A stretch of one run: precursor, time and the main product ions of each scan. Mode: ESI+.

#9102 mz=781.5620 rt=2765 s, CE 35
m/z,int
300.9922,0.27
444.2615,0.39
472.4688,0.20
500.0579,0.41
502.5607,0.35
503.4639,1.00
520.1631,0.54
521.4183,0.38
592.6858,0.36
597.4880,0.47
601.4633,0.25
613.4957,0.20
619.8992,0.23
641.0351,0.47
658.6011,0.32
671.4896,0.29
723.4348,0.19
737.2228,0.51
738.3085,0.34
739.6472,0.19
759.9864,0.36
763.5608,0.39

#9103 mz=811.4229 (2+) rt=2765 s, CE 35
m/z,int
666.1719,0.11
666.9594,0.05
680.4143,0.50
722.9899,0.16
727.9286,0.04
728.6138,0.03
736.9575,1.00
737.9478,0.05
788.5096,0.21
793.3911,0.03
794.0004,0.06
802.0871,0.04
995.5407,0.04
1065.3977,0.03
1066.4243,0.08
1164.5215,0.07
1165.5168,0.13
1166.5228,0.04
1222.5024,0.06

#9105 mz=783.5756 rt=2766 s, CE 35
m/z,int
471.3278,0.07
485.2068,0.10
493.7797,0.15
502.3417,1.00
503.3702,0.74
504.8436,0.15
505.4714,0.66
520.5515,0.22
521.2124,0.23
599.6556,0.14
614.0253,0.14
649.2110,0.23
685.2353,0.41
765.4753,0.21

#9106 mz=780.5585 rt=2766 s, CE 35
m/z,int
319.2612,0.17
376.1994,0.10
442.8447,0.22
455.3208,0.12
477.8052,0.17
500.2746,1.00
502.2891,0.80
518.3120,0.36
520.5159,0.36
522.6298,0.18
548.6938,0.35
566.3185,0.20
568.0844,0.10
597.1928,0.15
597.8657,0.09
601.3981,0.17
637.1296,0.45
697.4881,0.10
709.3018,0.14
721.3237,0.23
737.2551,0.44
760.7446,0.33

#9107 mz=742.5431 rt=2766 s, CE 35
m/z,int
601.4265,1.00

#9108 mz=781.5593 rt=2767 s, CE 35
m/z,int
235.2576,0.26
455.2151,0.44
456.5079,0.32
457.1710,0.34
468.7225,1.00
499.3351,0.40
500.3691,0.48
501.7363,0.72
502.5559,0.71
503.6896,0.35
520.7006,0.37
601.4810,0.50
613.6219,0.42
619.8233,0.87
653.3091,0.24
665.6034,0.24
698.0186,0.37
738.4299,0.26
753.9630,0.71
759.7658,0.85
763.1712,0.25
764.4937,0.29

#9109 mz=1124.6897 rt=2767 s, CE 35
m/z,int
994.5631,0.05
995.5647,0.07
1038.6377,0.04
1065.6283,0.70
1066.6102,1.00
1067.5547,0.03
1096.6174,0.04
1105.6139,0.15
1106.6027,0.25

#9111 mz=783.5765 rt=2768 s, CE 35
m/z,int
231.2381,0.12
403.2651,0.08
500.3773,0.08
501.5821,0.15
502.3181,0.77
503.5055,1.00
504.1326,0.17
516.1770,0.09
520.2527,0.79
521.5668,0.23
553.5561,0.28
554.2010,0.72
599.2819,0.42
600.5037,0.07
601.7656,0.73
615.1651,0.29
621.0492,0.26
642.0446,0.17
656.5159,0.36
683.4138,0.11
690.3920,0.18
763.4108,0.05

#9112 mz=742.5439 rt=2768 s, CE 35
m/z,int
601.4520,1.00

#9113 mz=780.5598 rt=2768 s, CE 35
m/z,int
314.8535,0.12
331.1279,0.08
360.1558,0.07
361.2977,0.05
394.0853,0.15
443.3840,0.18
500.3512,0.38
502.2407,1.00
518.4813,0.31
520.2346,0.54
523.7635,0.07
572.4839,0.07
597.0557,0.11
611.6255,0.12
656.9822,0.05
683.0092,0.06
691.1785,0.10
692.4822,0.15
719.2785,0.11
720.9440,0.07
737.2936,0.12
763.1361,0.44

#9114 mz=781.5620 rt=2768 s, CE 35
m/z,int
455.1874,0.22
479.7133,0.29
499.3620,0.33
500.4949,0.58
501.8452,0.26
502.5644,0.73
503.4636,0.36
519.5760,0.20
520.4990,0.31
521.4078,0.30
548.3286,0.39
553.5121,1.00
597.6912,0.16
601.6040,0.39
602.5292,0.16
613.8107,0.16
618.5184,0.73
638.1997,0.20
670.4684,0.15
680.5859,0.15
722.1718,0.22
738.0165,0.26

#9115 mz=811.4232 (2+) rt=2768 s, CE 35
m/z,int
665.7097,0.04
666.4708,0.14
680.2552,0.57
681.0493,0.12
722.8154,0.15
723.5853,0.05
727.6453,0.03
728.4623,0.05
736.7643,1.00
737.4786,0.32
788.5070,0.19
793.6478,0.12
802.0829,0.03
994.4106,0.03
995.5135,0.04
1065.4869,0.05
1066.4760,0.09
1067.5583,0.04
1164.4746,0.07
1165.4926,0.17
1166.5360,0.06
1222.4452,0.10

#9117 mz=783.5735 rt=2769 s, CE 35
m/z,int
277.2171,0.10
484.5114,0.03
501.4956,0.14
502.3907,1.00
503.1552,0.17
504.6702,0.07
513.2847,0.22
520.4128,0.54
521.1593,0.03
597.6116,0.04
600.6046,0.10
601.4594,0.05
620.6497,0.15
629.5754,0.12
638.0379,0.16
654.4753,0.07
727.2379,0.18
761.0254,0.07
761.8248,0.15

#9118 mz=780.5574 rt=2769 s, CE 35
m/z,int
339.9486,0.20
375.8445,0.17
455.2303,0.13
457.0425,0.18
474.1451,0.28
483.3866,0.12
500.4204,0.80
502.5845,1.00
520.3245,0.29
549.0663,0.26
581.3372,0.27
593.0274,0.10
597.0681,0.15
618.7488,0.28
650.4599,0.21
697.6255,0.16
698.4081,0.10
718.5557,0.12
722.7604,0.10
737.2262,0.54
750.2488,0.41
761.4926,0.10

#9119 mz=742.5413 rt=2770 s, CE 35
m/z,int
601.4466,1.00

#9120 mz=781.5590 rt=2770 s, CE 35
m/z,int
335.3844,0.27
444.2317,0.24
457.0786,0.26
483.8934,0.48
500.4538,0.40
501.5957,1.00
502.3765,0.52
519.3445,0.25
519.9772,0.21
520.7441,0.65
521.6408,0.26
548.8030,0.73
598.2922,0.48
601.5274,0.43
691.4754,0.22
721.6486,0.32
722.4955,0.46
737.0644,0.40
738.3099,0.32
759.6396,0.73
761.3156,0.20
763.5557,0.37

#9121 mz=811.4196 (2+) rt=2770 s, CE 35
m/z,int
666.0789,0.07
666.8200,0.07
680.2192,0.49
680.9634,0.13
722.7580,0.12
723.5525,0.05
728.0856,0.06
736.7751,1.00
737.4945,0.31
788.3380,0.12
789.0558,0.07
793.6526,0.07
802.2216,0.04
995.3814,0.04
1065.4980,0.03
1066.4840,0.09
1164.5443,0.08
1165.5612,0.17
1166.4359,0.05
1221.5565,0.03
1222.4935,0.07

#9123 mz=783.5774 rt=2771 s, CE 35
m/z,int
321.2568,0.05
453.4243,0.05
470.8880,0.06
479.4733,0.08
493.1357,0.16
502.3516,1.00
503.3426,0.56
520.3111,0.66
521.3846,0.31
553.9147,0.23
574.9055,0.06
598.1868,0.05
599.4099,0.10
615.4333,0.04
650.4433,0.05
671.4517,0.03
727.5533,0.04
739.3115,0.14

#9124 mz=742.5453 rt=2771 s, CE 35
m/z,int
601.4265,1.00

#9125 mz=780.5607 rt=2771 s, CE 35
m/z,int
312.1068,0.03
319.1540,0.04
455.4525,0.15
500.3777,0.55
502.4162,1.00
520.3977,0.83
548.4529,0.11
549.4492,0.16
586.4191,0.30
600.8094,0.05
601.6694,0.10
639.5963,0.15
675.6144,0.10
694.3873,0.09
697.7016,0.03
722.6246,0.14
733.8213,0.08
737.3732,0.17
759.0848,0.08
763.2377,0.03

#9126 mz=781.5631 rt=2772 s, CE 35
m/z,int
455.2620,0.47
462.7463,0.21
479.7853,0.24
503.4224,1.00
518.1176,0.36
520.0931,0.36
538.6923,0.21
548.6852,0.45
601.4968,0.53
602.5611,0.47
609.3290,0.26
619.2216,0.52
641.0917,0.21
671.1454,0.22
680.9385,0.27
720.1848,0.88
723.5549,0.43
736.1633,0.24
737.4004,0.32
738.3458,0.22
745.0305,0.37
763.1143,0.43

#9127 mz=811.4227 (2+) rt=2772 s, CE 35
m/z,int
666.2291,0.12
666.9556,0.06
680.2515,0.48
680.9626,0.17
722.8109,0.13
723.6240,0.05
728.1037,0.05
736.7912,1.00
737.4799,0.33
788.3273,0.18
788.9743,0.10
793.7349,0.12
802.1998,0.05
994.4155,0.03
995.4459,0.04
1065.4933,0.04
1066.4379,0.09
1164.5394,0.08
1165.5242,0.18
1166.5037,0.07
1221.5645,0.04
1222.5867,0.09

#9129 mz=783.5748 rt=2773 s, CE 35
m/z,int
317.2802,0.10
499.3677,0.04
502.3452,1.00
503.2047,0.13
504.2195,0.18
520.2128,0.62
521.3699,0.23
549.6391,0.07
553.7053,0.34
595.0993,0.26
599.3715,0.44
603.3718,0.19
619.3593,0.25
641.5748,0.05
642.6072,0.23
739.6876,0.14
740.3861,0.11
751.2023,0.08

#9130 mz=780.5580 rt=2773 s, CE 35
m/z,int
222.9543,0.18
319.3383,0.34
336.1941,0.21
398.2960,0.18
422.4322,0.45
424.4515,0.21
498.2910,0.10
500.2768,1.00
518.4383,0.50
520.4553,0.24
522.9915,0.38
549.3295,0.30
594.2840,0.25
600.2997,0.42
617.8414,0.18
697.3438,0.27
702.0054,0.42
704.6073,0.34
721.5277,0.71
733.2200,0.23
737.2385,0.36
762.8687,0.53

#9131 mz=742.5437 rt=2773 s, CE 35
m/z,int
601.4519,1.00

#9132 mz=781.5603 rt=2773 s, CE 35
m/z,int
380.1067,0.26
395.0474,0.17
455.3730,1.00
500.0643,0.31
500.9110,0.68
502.3226,0.81
503.4216,0.20
507.6523,0.16
519.0143,0.51
520.0466,0.14
520.6969,0.26
521.5203,0.54
527.4122,0.23
598.5685,0.51
618.6835,0.37
619.9367,0.22
639.5306,0.27
711.5492,0.33
737.3904,0.90
760.0229,0.48
763.2745,0.96
763.8762,0.29

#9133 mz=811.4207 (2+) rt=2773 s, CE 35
m/z,int
666.4487,0.17
679.9127,0.14
680.5159,0.42
681.4133,0.04
722.9364,0.16
728.2138,0.06
736.8367,1.00
737.5624,0.22
788.4698,0.22
793.6309,0.08
995.4382,0.04
1066.5076,0.07
1164.4924,0.07
1165.4850,0.20
1221.5199,0.04
1222.5582,0.08

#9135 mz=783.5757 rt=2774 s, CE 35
m/z,int
502.4145,1.00
503.2683,0.28
520.2806,0.34
521.5450,0.09
527.7006,0.11
553.2789,0.08
600.6134,0.06
611.5349,0.10
641.9578,0.04
683.5906,0.07
703.7285,0.07
739.4453,0.08
762.0866,0.06
765.3985,0.13

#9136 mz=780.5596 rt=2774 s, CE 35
m/z,int
455.3347,0.17
485.0532,0.13
500.3892,0.80
502.4227,0.45
517.9762,0.15
520.2756,0.39
548.4723,1.00
572.4764,0.24
582.5545,0.21
597.3580,0.18
601.4959,0.11
641.7567,0.14
644.3923,0.13
679.6567,0.13
697.6799,0.11
706.6277,0.18
718.9921,0.37
721.7072,0.14
737.1574,0.16
744.5706,0.16
746.7657,0.20
763.4610,0.34

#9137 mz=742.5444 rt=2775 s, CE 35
m/z,int
601.5324,1.00

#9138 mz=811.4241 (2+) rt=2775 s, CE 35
m/z,int
666.4509,0.13
680.2592,0.36
680.9767,0.12
722.8361,0.12
723.5637,0.04
736.9268,1.00
788.6469,0.20
793.6369,0.07
1066.5104,0.05
1164.5068,0.04
1165.5103,0.13
1166.5314,0.04
1222.5718,0.07

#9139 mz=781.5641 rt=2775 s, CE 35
m/z,int
321.3990,0.36
331.3808,0.32
386.9266,0.33
426.3876,0.41
455.2092,0.45
501.9667,1.00
502.6871,0.59
503.3351,0.66
518.8593,0.46
519.6806,0.57
521.3766,0.34
524.2502,0.45
572.5576,0.37
598.6128,0.81
601.5662,0.40
619.8098,0.39
681.9801,0.55
722.5468,0.32
738.6934,0.42
759.9489,0.35
763.5703,0.85
764.9474,0.41

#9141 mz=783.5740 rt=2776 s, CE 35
m/z,int
319.2804,0.13
443.0583,0.13
446.4649,0.05
452.9982,0.04
489.2833,0.18
499.4351,0.40
500.6805,0.09
501.3929,0.12
502.5009,0.78
503.3461,1.00
515.2134,0.09
520.1950,0.63
521.3301,0.44
572.8351,0.10
573.5456,0.05
599.5311,0.13
610.3187,0.11
621.3937,0.22
683.4413,0.20
685.6335,0.15
767.8028,0.13

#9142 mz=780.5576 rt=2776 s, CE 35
m/z,int
284.1786,0.15
335.1917,0.10
379.2783,0.23
437.8189,0.10
494.7983,0.14
497.5198,0.12
500.3903,1.00
502.4724,0.60
518.2935,0.14
520.2572,0.68
528.4211,0.21
537.1377,0.18
548.4510,0.48
601.6490,0.17
617.9307,0.32
618.8863,0.38
621.4361,0.13
697.1424,0.23
698.6636,0.09
744.6366,0.21
761.8996,0.33
762.9528,0.09

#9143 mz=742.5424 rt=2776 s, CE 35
m/z,int
601.4451,1.00

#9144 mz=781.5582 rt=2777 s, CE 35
m/z,int
318.0378,0.09
425.1475,0.10
438.7025,0.14
453.3312,0.24
491.7673,0.08
497.4877,0.08
500.5283,0.24
501.3130,0.22
502.3369,0.22
518.3721,0.51
521.4539,0.13
548.4398,1.00
640.2542,0.18
683.5695,0.08
697.4394,0.15
698.3577,0.29
707.8260,0.22
722.3737,0.15
723.7035,0.15
736.8858,0.35
737.7247,0.24
746.0477,0.14

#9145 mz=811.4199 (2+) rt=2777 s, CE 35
m/z,int
308.2805,0.03
666.2028,0.12
666.9293,0.06
680.2336,0.51
680.9730,0.14
722.8139,0.12
728.0151,0.05
736.7870,1.00
737.4601,0.32
788.3808,0.19
789.0657,0.07
793.6508,0.13
802.3083,0.04
995.4705,0.04
1065.4282,0.04
1066.4514,0.08
1164.6475,0.09
1165.5542,0.17
1166.5275,0.05
1221.6301,0.04
1222.5887,0.07

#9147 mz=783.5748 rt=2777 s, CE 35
m/z,int
501.1785,0.07
502.2970,0.68
503.5842,0.45
515.7800,0.09
520.3422,1.00
521.4708,0.19
554.2454,0.39
599.5026,0.36
604.2752,0.05
739.0086,0.15
747.7025,0.14
765.4349,0.31

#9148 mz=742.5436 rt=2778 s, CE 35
m/z,int
601.4555,1.00

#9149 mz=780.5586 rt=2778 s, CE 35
m/z,int
309.2495,0.19
335.4130,0.26
443.4813,0.19
499.7974,0.31
500.4247,0.80
502.4050,0.98
513.7156,0.20
518.3287,0.24
520.0405,0.45
564.3730,0.91
597.2673,0.31
613.4810,0.25
618.9511,0.25
644.0889,0.25
645.1609,0.29
671.4260,0.27
682.4702,0.18
737.3403,0.32
744.9495,0.17
761.9435,0.21
762.8390,1.00
763.5530,0.45

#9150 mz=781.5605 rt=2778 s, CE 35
m/z,int
375.2937,0.15
389.9557,0.27
455.4774,0.54
473.0278,0.35
500.2749,0.52
501.3281,0.44
502.3814,0.71
503.4296,0.60
518.2933,0.45
521.5175,0.23
543.3987,0.20
572.3668,0.29
598.4709,0.19
647.2141,0.19
650.7187,0.32
673.5854,0.16
698.6042,0.49
735.6227,0.22
737.0349,0.77
759.8101,1.00
763.2827,0.24
764.2919,0.34

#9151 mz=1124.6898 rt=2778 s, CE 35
m/z,int
994.9653,0.04
995.6489,0.08
1038.5942,0.04
1066.1079,0.38
1066.7114,1.00
1067.6067,0.04
1096.5103,0.05
1106.5814,0.33

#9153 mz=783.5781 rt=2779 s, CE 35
m/z,int
251.2896,0.21
317.3891,0.23
318.3686,0.17
370.0729,0.09
373.3321,0.05
499.2445,0.05
500.1475,0.10
502.1733,1.00
503.5275,0.94
505.2094,0.09
507.9996,0.04
520.1539,0.09
521.4610,0.87
527.2778,0.06
553.3005,0.26
600.7977,0.13
601.7835,0.06
716.1441,0.23
724.2997,0.04
740.1473,0.22
755.6153,0.17

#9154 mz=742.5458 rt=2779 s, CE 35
m/z,int
601.4410,1.00

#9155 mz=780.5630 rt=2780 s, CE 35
m/z,int
396.4719,0.05
425.2349,0.05
484.2020,0.03
500.3403,0.32
502.5016,0.18
520.2684,0.18
525.0306,0.04
548.4265,1.00
593.0662,0.05
597.3964,0.30
618.6616,0.03
631.7719,0.05
680.4683,0.04
697.5435,0.12
737.4178,0.13
763.5304,0.14

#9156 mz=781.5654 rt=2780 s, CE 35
m/z,int
221.1891,0.12
279.1556,0.27
361.0121,0.18
455.3505,0.52
457.1637,0.20
501.0663,0.49
502.4008,1.00
503.5139,0.16
518.3890,0.25
520.0173,0.40
549.4340,0.38
592.7524,0.13
598.0471,0.19
599.4486,0.18
601.2520,0.44
601.9738,0.22
619.2503,0.60
633.5858,0.30
640.9174,0.26
683.4556,0.16
693.5515,0.29
763.3716,0.75

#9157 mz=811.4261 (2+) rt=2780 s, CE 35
m/z,int
666.1580,0.13
666.9851,0.04
680.2501,0.42
680.9875,0.13
722.8314,0.09
723.4467,0.05
728.2676,0.04
736.8301,1.00
737.5623,0.27
788.5756,0.18
793.7623,0.11
995.4756,0.04
1065.4489,0.04
1066.4932,0.07
1164.5034,0.08
1165.4772,0.15
1166.5540,0.06
1221.9115,0.04
1222.6868,0.07

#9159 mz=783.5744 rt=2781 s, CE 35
m/z,int
453.4283,0.10
502.4668,1.00
503.3585,0.78
504.2495,0.04
518.3976,0.10
520.5118,0.11
521.1888,0.40
554.0721,0.89
564.5844,0.15
573.6484,0.15
600.4759,0.11
611.4127,0.04
612.2457,0.08
641.3714,0.05
685.4099,0.08
727.6276,0.12
764.0302,0.04
765.5575,0.34
767.1469,0.04

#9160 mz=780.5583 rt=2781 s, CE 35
m/z,int
333.3241,0.06
455.0739,0.25
499.2888,0.16
500.2687,0.19
501.9989,0.74
518.2454,0.26
520.4147,1.00
567.4813,0.05
572.0267,0.19
581.9250,0.08
595.1831,0.23
597.3090,0.18
599.9410,0.07
696.4335,0.05
717.5767,0.10
720.8310,0.11
737.4486,0.39
752.6551,0.10
762.1488,0.10
763.3045,0.35

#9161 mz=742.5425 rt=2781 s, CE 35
m/z,int
601.4421,1.00

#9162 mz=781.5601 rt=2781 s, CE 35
m/z,int
376.3023,0.13
394.7232,0.11
415.1264,0.24
425.4630,0.12
472.1787,0.08
486.3599,0.10
501.6672,0.33
502.5084,1.00
503.3745,0.35
519.6165,0.09
520.7044,0.12
523.5929,0.12
553.4467,0.20
556.1686,0.08
558.8603,0.35
598.9964,0.15
618.8013,0.14
698.4668,0.25
735.0941,0.09
737.3640,0.17
738.2753,0.22
764.5754,0.23

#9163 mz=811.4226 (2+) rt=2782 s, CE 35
m/z,int
666.0949,0.07
667.0258,0.06
680.2455,0.40
681.0123,0.13
722.7326,0.07
723.4265,0.06
728.1461,0.06
736.9693,1.00
788.3235,0.10
789.0728,0.09
793.5714,0.07
802.2395,0.03
1066.4729,0.06
1164.4983,0.06
1165.5447,0.14
1166.5524,0.04
1222.5803,0.06

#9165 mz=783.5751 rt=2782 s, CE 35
m/z,int
309.8791,0.04
338.2487,0.04
354.2676,0.08
411.4228,0.03
475.5802,0.07
481.1661,0.06
499.4846,0.12
500.5388,0.14
502.2838,0.78
503.3717,1.00
520.4709,0.34
521.5251,0.48
552.1900,0.09
599.4178,0.21
610.3882,0.03
642.2974,0.05
671.3528,0.15
765.1484,0.06

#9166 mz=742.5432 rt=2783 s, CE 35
m/z,int
601.4407,1.00

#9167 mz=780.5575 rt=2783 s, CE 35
m/z,int
312.0839,0.14
376.0669,0.19
443.0666,0.32
455.1784,0.13
500.2577,0.60
502.4362,0.82
518.3068,0.58
520.5644,1.00
548.5563,0.44
575.6981,0.18
602.3204,0.21
617.9230,0.59
618.5342,0.20
632.1016,0.53
646.0466,0.20
663.5554,0.19
669.6087,0.16
697.3101,0.27
721.6101,0.32
722.3107,0.25
737.1912,0.41
762.9807,0.26

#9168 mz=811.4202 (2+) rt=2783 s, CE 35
m/z,int
308.3122,0.03
666.1978,0.10
666.8997,0.03
680.2542,0.44
680.8759,0.10
681.4936,0.03
723.0392,0.15
728.0684,0.06
736.3397,0.16
736.9851,1.00
737.9885,0.07
788.5299,0.21
793.7484,0.10
995.4641,0.04
1065.3997,0.04
1066.4255,0.09
1164.4685,0.07
1165.5819,0.19
1166.6843,0.05
1221.5383,0.04
1222.4961,0.08
1223.5466,0.03

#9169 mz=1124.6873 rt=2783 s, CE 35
m/z,int
995.7129,0.07
1038.6633,0.03
1065.5809,0.27
1066.5844,1.00
1096.6257,0.04
1105.8125,0.07
1106.6279,0.22

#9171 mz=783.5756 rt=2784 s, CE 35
m/z,int
437.5005,0.17
444.3506,0.23
456.4589,0.09
502.4421,0.74
503.3482,0.95
518.1319,0.08
519.4271,0.10
520.3495,0.77
521.5096,1.00
600.5805,0.26
642.5287,0.04
740.2918,0.46
747.2211,0.09
765.7232,0.34

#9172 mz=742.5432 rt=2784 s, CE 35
m/z,int
601.4371,1.00

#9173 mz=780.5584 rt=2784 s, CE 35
m/z,int
352.9440,0.14
364.1223,0.14
437.0372,0.12
442.1429,0.11
445.0172,0.33
500.3766,0.63
502.2984,0.62
517.1514,0.21
518.3750,0.11
520.1981,0.86
547.4114,0.11
548.5562,1.00
597.2225,0.11
611.7435,0.26
631.3511,0.12
634.6226,0.17
667.0914,0.13
697.4937,0.69
737.3787,0.85
762.6185,0.30
765.6193,0.20
772.1540,0.35

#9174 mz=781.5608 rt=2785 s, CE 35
m/z,int
455.4553,0.43
457.4722,0.40
501.3494,0.26
502.4631,0.77
503.2787,0.72
518.7135,0.38
520.2814,0.20
521.4673,0.39
533.2642,0.25
573.1600,0.23
598.3907,0.28
601.5090,0.77
619.1857,1.00
620.0185,0.24
625.5364,0.28
651.3367,0.33
698.6515,0.27
722.6359,0.33
735.6158,0.47
737.7111,0.43
761.5154,0.42
764.4653,0.31

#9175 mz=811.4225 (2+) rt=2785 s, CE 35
m/z,int
308.2680,0.04
666.4362,0.18
680.2859,0.52
681.0798,0.13
722.7534,0.15
723.5265,0.05
727.7719,0.06
728.6813,0.05
736.7674,1.00
737.4836,0.34
788.6551,0.26
793.6701,0.10
994.4379,0.03
995.5271,0.04
1065.4702,0.03
1066.4174,0.07
1164.6174,0.07
1165.5939,0.19
1166.5856,0.04
1221.4703,0.03
1222.5533,0.10
1223.5460,0.04

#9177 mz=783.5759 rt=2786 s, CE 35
m/z,int
419.0157,0.06
475.5722,0.03
487.4102,0.26
499.5789,0.47
500.3716,0.25
502.3417,0.99
503.2970,1.00
517.3510,0.05
520.5372,0.20
521.4646,0.07
598.8405,0.29
599.5553,0.23
600.6163,0.15
601.7166,0.16
629.4318,0.35
640.1909,0.15
647.0948,0.06
671.1694,0.20
765.2959,0.19

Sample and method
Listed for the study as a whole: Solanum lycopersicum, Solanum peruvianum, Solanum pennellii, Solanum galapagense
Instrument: LTQ-FT (Thermo Fisher Scientific)
Run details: cultivar: LA0372; organism: Solanum peruvianum; tissue: fruit
Dataset: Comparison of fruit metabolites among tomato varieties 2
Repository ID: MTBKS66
